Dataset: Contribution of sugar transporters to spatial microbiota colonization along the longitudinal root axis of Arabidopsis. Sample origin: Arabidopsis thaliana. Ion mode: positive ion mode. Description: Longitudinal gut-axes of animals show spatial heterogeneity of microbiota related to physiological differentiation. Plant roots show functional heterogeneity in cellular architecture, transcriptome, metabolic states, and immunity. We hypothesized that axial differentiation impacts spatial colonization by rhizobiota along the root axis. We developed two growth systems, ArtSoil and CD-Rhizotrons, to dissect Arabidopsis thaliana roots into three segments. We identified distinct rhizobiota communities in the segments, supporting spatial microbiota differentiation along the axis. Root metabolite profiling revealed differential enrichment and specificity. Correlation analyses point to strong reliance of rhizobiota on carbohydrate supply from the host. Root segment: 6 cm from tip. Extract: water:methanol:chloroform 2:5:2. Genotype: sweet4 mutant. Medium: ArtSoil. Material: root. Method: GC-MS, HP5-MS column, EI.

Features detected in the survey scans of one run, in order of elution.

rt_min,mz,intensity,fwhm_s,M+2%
14.51,316.1,3.8e3,2,-
14.53,163.0,6.5e3,2,16
14.53,256.1,6.0e3,2,-
14.53,177.1,4.8e3,2,-
14.53,186.0,1.9e3,2,-
14.53,89.0,1.5e4,2,-
14.53,201.1,1.3e4,2,-
14.53,202.1,1.1e4,2,-
14.53,291.1,1.0e4,2,-
14.53,190.0,9.8e3,2,-
14.53,221.1,7.6e3,2,18
14.53,175.0,7.5e3,2,-
14.53,334.2,6.6e3,2,-
14.53,216.1,6.6e3,2,-
14.53,174.1,5.8e3,2,-
14.53,114.0,5.7e3,2,-
14.53,84.0,5.4e3,2,-
14.53,276.2,4.8e3,2,-
14.53,333.1,4.8e3,2,-
14.53,288.1,4.4e3,3,-
14.53,318.1,4.4e3,2,-
14.53,145.0,4.3e3,2,-
14.53,330.1,3.9e3,2,-
14.53,319.1,3.8e3,2,-
14.53,214.1,3.8e3,2,-
14.53,235.0,3.7e3,2,16
14.53,332.1,3.6e3,2,-
14.53,232.0,3.5e3,2,-
14.53,246.1,2.9e3,2,-
14.53,161.0,2.1e3,2,-
14.53,144.0,2.0e3,2,-
14.54,263.1,1.5e4,2,15
14.54,231.1,1.1e4,2,-
14.54,262.1,7.4e3,2,-
14.54,72.1,6.7e3,2,-
14.54,203.0,5.9e3,2,-
14.54,244.1,5.8e3,2,-
14.54,101.0,5.8e3,2,-
14.54,143.0,5.0e3,2,-
14.54,230.1,4.4e3,2,-
14.54,350.1,3.7e3,2,21
14.54,302.1,3.6e3,2,-
14.54,303.1,3.3e3,2,-
14.54,260.1,3.0e3,2,-
14.54,208.0,2.7e3,2,-
14.54,215.1,2.5e3,2,-
14.54,233.1,2.2e3,2,-
14.54,376.1,2.0e3,2,-
14.54,242.1,2.0e3,2,-
14.54,176.0,1.9e3,2,-
14.54,88.0,1.9e3,2,-
14.54,335.2,1.6e4,2,16
14.54,270.0,2.0e3,2,-
14.58,301.1,4.4e3,2,-
14.59,375.1,3.2e3,2,-
14.59,367.1,1.8e3,3,-
14.59,365.2,1.0e4,3,-
14.59,220.1,1.0e4,2,-
14.59,221.1,7.4e3,3,-
14.59,306.1,6.8e3,2,-
14.59,229.1,6.6e3,3,-
14.59,435.2,5.9e3,2,21
14.59,345.1,4.7e3,2,-
14.59,361.1,3.9e3,2,16
14.59,233.1,3.3e3,2,-
14.59,197.0,2.4e3,2,-
14.59,129.0,1.6e4,3,-
14.59,230.1,5.5e3,2,-
14.59,70.0,4.2e3,2,-
14.59,169.0,3.3e3,2,-
14.59,141.0,3.3e3,2,-
14.59,271.0,3.0e3,2,-
14.59,161.1,2.7e3,2,-
14.59,406.2,2.5e3,2,-
14.59,241.0,2.5e3,2,-
14.60,174.1,1.7e4,2,-
14.60,317.1,1.7e4,2,-
14.60,101.0,1.3e4,2,-
14.60,116.0,1.3e4,2,-
14.60,132.0,1.1e4,2,-
14.60,99.0,1.1e4,2,-
14.60,159.0,1.0e4,2,-
14.60,259.1,9.8e3,2,-
14.60,143.0,9.2e3,3,-
14.60,203.1,9.1e3,2,-
14.60,158.0,8.9e3,2,-
14.60,246.1,8.1e3,2,-
14.60,115.0,8.0e3,2,-
14.60,318.1,7.7e3,2,-
14.60,303.1,7.6e3,2,-
14.60,260.1,7.2e3,2,-
14.60,215.1,7.0e3,2,-
14.60,186.1,6.5e3,2,-
14.60,302.1,5.6e3,2,-
14.60,86.0,5.2e3,2,-
14.60,315.1,4.8e3,2,-
14.60,85.0,4.5e3,3,-
14.60,289.1,4.4e3,2,-
14.60,135.0,3.5e3,3,14
14.60,199.0,3.4e3,2,-
14.60,208.0,3.0e3,2,-
14.60,185.0,2.8e3,2,-
14.60,150.0,2.8e3,3,-
14.60,466.2,2.7e3,3,-
14.60,144.0,2.6e3,3,-
14.60,273.1,2.2e3,2,-
14.60,213.1,2.1e3,2,-
14.60,227.0,2.0e3,2,-
14.60,286.1,1.9e3,2,-
14.60,202.1,1.7e4,2,-
14.60,72.1,1.4e4,2,-
14.60,102.1,9.0e3,2,-
14.60,242.1,7.7e3,2,-
14.60,288.1,7.4e3,2,-
14.60,216.1,6.3e3,3,-
14.60,200.0,4.7e3,2,-
14.60,257.1,4.5e3,2,-
14.60,314.1,4.3e3,2,-
14.60,329.1,4.2e3,2,-
14.60,155.0,4.0e3,2,-
14.60,198.0,4.0e3,3,-
14.60,214.0,3.6e3,2,-
14.60,304.1,3.3e3,2,-
14.60,228.1,3.2e3,4,-
14.60,285.1,3.0e3,2,-
14.60,87.0,2.7e3,3,-
14.60,341.0,1.8e3,2,-
14.60,175.0,8.0e3,3,-
14.60,142.0,4.1e3,3,-
14.60,145.0,3.9e3,3,-
14.60,113.0,3.2e3,3,-
14.60,156.0,2.9e3,3,-
14.60,170.1,2.4e3,3,-
14.60,272.0,1.9e3,3,-
14.61,232.0,3.4e3,3,-
14.61,256.1,2.6e3,2,-
14.61,128.0,2.5e3,3,-
14.61,176.0,2.5e3,2,-
14.61,270.1,2.4e3,3,-
14.61,84.0,7.8e3,3,-
14.61,366.2,5.2e3,3,-
14.61,376.1,3.4e3,3,-
14.61,265.0,2.4e3,3,-
14.61,263.1,1.4e4,2,-
14.61,335.2,1.1e4,3,-
14.61,231.1,8.3e3,3,-
14.61,336.1,6.3e3,3,13
14.61,163.0,5.1e3,4,-
14.61,264.1,4.7e3,2,-
14.61,177.0,2.5e3,4,-
14.61,390.2,2.2e3,2,-
14.61,82.0,2.1e3,2,-
14.61,222.0,1.9e3,3,-
14.62,89.0,1.3e4,3,-
14.62,114.0,8.0e3,3,-
14.62,291.1,5.3e3,3,-
14.62,554.3,4.8e3,2,26
14.62,350.1,3.8e3,2,18
14.62,119.0,3.5e3,3,-
14.62,464.2,2.9e3,2,-
14.62,300.1,2.5e3,3,-
14.62,523.2,2.0e3,2,-
14.64,429.2,7.1e3,2,-
14.64,428.2,1.5e4,2,-
14.64,503.2,5.1e3,2,-
14.64,403.2,4.9e3,2,-
14.64,430.2,4.0e3,2,-
14.64,404.2,2.3e3,2,-
14.64,505.2,1.8e3,2,-
14.65,160.0,7.3e3,2,-
14.67,303.1,2.8e3,2,-
14.68,393.1,2.0e3,2,-
14.68,435.2,3.3e3,2,27
14.68,317.1,3.0e3,2,-
14.68,345.1,2.9e3,2,-
14.68,361.2,2.7e3,2,-
14.68,422.2,1.9e3,2,-
14.70,295.1,1.5e4,2,12
14.70,397.1,1.9e3,2,20
14.70,146.1,4.0e3,2,-
14.70,369.1,2.3e3,2,-
14.75,241.1,7.4e3,3,-
14.75,85.0,7.2e3,3,-
14.75,110.0,3.2e3,3,-
14.75,181.0,2.9e3,2,-
14.75,345.1,1.6e4,2,-
14.75,99.0,1.1e4,2,-
14.75,88.0,1.1e4,2,-
14.75,170.1,9.3e3,2,-
14.75,168.1,8.6e3,2,-
14.75,433.2,6.9e3,2,-
14.75,71.2,6.5e3,3,-
14.75,67.0,6.4e3,3,-
14.75,97.0,6.0e3,3,-
14.75,112.0,6.0e3,2,-
14.75,393.2,5.9e3,2,-
14.75,152.0,5.8e3,2,-
14.75,171.0,5.6e3,3,-
14.75,328.1,5.4e3,3,-
14.75,258.1,5.1e3,2,-
14.75,249.1,4.7e3,2,-
14.75,98.0,4.3e3,3,-
14.75,379.2,4.1e3,2,-
14.75,68.0,3.5e3,3,-
14.75,284.1,3.0e3,2,-
14.75,273.1,3.0e3,2,-
14.75,253.0,2.6e3,2,-
14.75,166.0,2.5e3,2,-
14.75,226.0,2.2e3,2,-
14.75,358.2,1.7e4,2,-
14.75,331.1,1.7e4,2,-
14.75,228.1,1.5e4,2,-
14.75,113.0,1.5e4,2,-
14.75,169.0,1.4e4,2,-
14.75,82.0,1.3e4,2,-
14.75,259.1,1.3e4,2,-
14.75,187.1,1.3e4,2,-
14.75,330.1,1.3e4,2,-
14.75,240.1,1.3e4,2,-
14.75,448.2,1.2e4,2,27
14.75,144.1,1.2e4,2,-
14.75,214.1,1.2e4,2,-
14.75,336.1,1.2e4,2,16
14.75,87.0,1.1e4,2,-
14.75,200.1,1.1e4,2,-
14.75,126.0,1.1e4,2,-
14.75,151.0,1.0e4,2,-
14.75,261.1,1.0e4,2,-
14.75,334.1,1.0e4,2,-
14.75,290.1,9.9e3,2,-
14.75,389.2,9.6e3,2,-
14.75,86.0,9.5e3,2,-
14.75,359.2,8.7e3,2,-
14.75,303.1,8.6e3,2,-
14.75,271.1,7.9e3,2,-
14.75,286.1,7.9e3,2,-
14.75,257.1,7.9e3,2,-
14.75,198.1,7.7e3,2,-
14.75,70.0,6.8e3,3,-
14.75,360.1,6.2e3,2,23
14.75,180.0,6.1e3,2,-
14.75,480.3,6.0e3,2,28
14.75,61.0,6.0e3,3,-
14.75,154.0,5.7e3,2,-
14.75,272.1,5.7e3,2,-
14.75,254.1,5.6e3,2,-
14.75,422.2,5.2e3,2,21
14.75,111.0,5.0e3,2,-
14.75,140.0,5.0e3,2,-
14.75,335.1,4.6e3,2,-
14.75,347.2,4.5e3,2,-
14.75,363.2,3.8e3,2,-
14.75,315.1,3.8e3,2,-
14.75,182.0,3.6e3,2,-
14.75,348.1,3.3e3,2,-
14.75,351.2,3.1e3,2,-
14.75,81.0,3.0e3,3,-
14.75,255.1,2.9e3,2,-
14.75,139.0,2.9e3,2,-
14.75,153.0,2.8e3,2,-
14.75,227.1,2.8e3,2,-
14.75,199.0,2.8e3,2,-
14.75,138.0,2.7e3,3,-
14.75,213.0,2.2e3,2,-
14.75,125.0,2.0e3,2,-
14.75,380.1,1.8e3,2,-
14.76,304.1,1.4e4,2,-
14.76,242.1,1.3e4,2,-
14.76,188.1,1.3e4,3,-
14.76,248.1,1.0e4,2,-
14.76,554.4,9.9e3,2,29
14.76,317.1,9.8e3,2,-
14.76,141.0,9.3e3,2,-
14.76,155.0,8.2e3,2,-
14.76,196.0,7.3e3,2,-
14.76,316.1,7.3e3,2,-
14.76,432.2,7.2e3,2,-
14.76,346.1,7.1e3,2,-
14.76,342.1,6.7e3,3,-
14.76,84.0,6.5e3,3,-
14.76,350.1,5.8e3,2,-
14.76,185.0,5.3e3,2,-
14.76,523.3,5.1e3,2,30
14.76,420.2,4.8e3,2,-
14.76,107.0,4.7e3,3,-
14.76,288.1,4.5e3,2,-
14.76,434.2,4.4e3,2,-
14.76,381.2,4.3e3,2,16
14.76,405.1,4.2e3,2,-
14.76,184.0,3.5e3,3,-
14.76,314.1,3.4e3,3,-
14.76,289.1,3.3e3,2,-
14.76,409.2,3.1e3,2,-
14.76,80.0,3.0e3,3,-
14.76,421.2,2.9e3,3,-
14.76,408.2,2.6e3,2,-
14.76,435.2,2.6e3,2,24
14.76,329.1,2.4e3,3,-
14.76,121.0,2.2e3,2,-
14.76,406.1,2.1e3,2,-
14.76,197.0,2.0e3,2,-
14.76,394.1,2.7e3,2,-
14.76,407.2,2.5e3,3,-
14.76,96.0,2.0e3,4,-
14.80,156.1,9.0e3,2,-
14.81,174.1,1.4e4,2,-
14.81,317.2,1.0e4,2,-
14.81,318.2,3.9e3,3,-
14.81,313.2,2.1e3,2,-
14.81,188.0,5.8e3,2,-
14.81,518.3,3.2e3,2,-
14.81,428.1,1.9e3,2,-
14.81,273.1,3.4e3,2,-
14.82,154.1,1.0e4,2,-
14.82,155.1,3.1e3,2,-
14.82,303.1,6.3e3,2,-
14.82,254.1,3.7e3,2,-
14.82,185.0,1.9e3,2,-
14.83,406.1,1.9e3,2,-
14.88,299.2,8.8e3,2,-
14.90,324.1,4.6e3,2,19
14.90,144.0,2.7e3,2,-
14.90,88.0,3.6e3,2,-
14.90,61.0,2.4e3,3,-
14.90,155.0,2.3e3,3,-
14.91,173.0,9.6e3,2,-
14.91,116.1,7.9e3,2,-
14.91,145.0,7.0e3,2,-
14.91,215.1,7.0e3,2,-
14.91,275.1,5.9e3,2,-
14.91,178.0,4.9e3,2,-
14.91,113.0,4.8e3,2,-
14.91,97.0,4.5e3,2,-
14.91,210.1,4.4e3,2,16
14.91,174.0,4.2e3,2,-
14.91,87.0,3.5e3,2,-
14.91,303.1,3.3e3,2,-
14.91,240.0,3.2e3,2,-
14.91,85.1,3.2e3,2,-
14.91,182.0,2.9e3,2,-
14.91,248.1,2.8e3,2,-
14.91,249.0,2.7e3,2,-
14.91,390.2,2.7e3,2,-
14.91,348.1,2.7e3,2,-
14.91,179.0,2.6e3,2,-
14.91,317.1,2.5e3,2,-
14.91,345.1,2.4e3,2,-
14.91,70.0,2.1e3,3,-
14.91,402.1,2.1e3,2,-
14.91,82.0,2.0e3,2,-
14.91,143.0,1.7e4,2,-
14.91,268.1,1.6e4,2,-
14.91,274.1,1.5e4,2,-
14.91,101.0,1.4e4,2,-
14.91,186.1,1.4e4,2,-
14.91,337.2,1.4e4,2,16
14.91,203.1,1.3e4,2,-
14.91,300.1,1.2e4,2,-
14.91,175.0,1.2e4,2,-
14.91,102.1,1.1e4,2,-
14.91,243.1,1.1e4,2,-
14.91,172.1,1.0e4,2,-
14.91,244.1,9.5e3,2,-
14.91,242.1,9.5e3,2,-
14.91,169.0,9.3e3,2,-
14.91,273.1,8.9e3,2,-
14.91,83.0,8.4e3,2,-
14.91,232.1,8.1e3,2,-
14.91,216.1,8.1e3,2,-
14.91,365.2,7.6e3,2,18
14.91,269.1,7.4e3,2,-
14.91,247.1,7.3e3,2,-
14.91,302.1,6.7e3,2,-
14.91,262.1,6.7e3,2,-
14.91,132.0,6.7e3,4,-
14.91,188.0,6.5e3,2,-
14.91,374.2,6.4e3,2,-
14.91,347.2,6.2e3,2,-
14.91,115.0,6.0e3,2,-
14.91,331.1,5.7e3,2,-
14.91,270.1,5.7e3,2,19
14.91,344.1,5.3e3,2,-
14.91,332.1,5.2e3,2,-
14.91,114.0,5.2e3,2,-
14.91,187.0,5.0e3,2,-
14.91,265.1,4.9e3,2,26
14.91,142.1,4.3e3,2,-
14.91,364.1,4.0e3,2,-
14.91,333.1,3.9e3,2,-
14.91,200.0,3.7e3,2,-
14.91,480.3,3.6e3,2,24
14.91,106.0,3.6e3,2,-
14.91,209.0,3.5e3,2,-
14.91,228.1,3.5e3,2,-
14.91,276.1,3.4e3,2,-
14.91,99.0,3.4e3,2,-
14.91,196.0,3.3e3,2,-
14.91,84.0,3.1e3,3,-
14.91,170.0,2.8e3,2,-
14.91,151.0,2.7e3,2,-
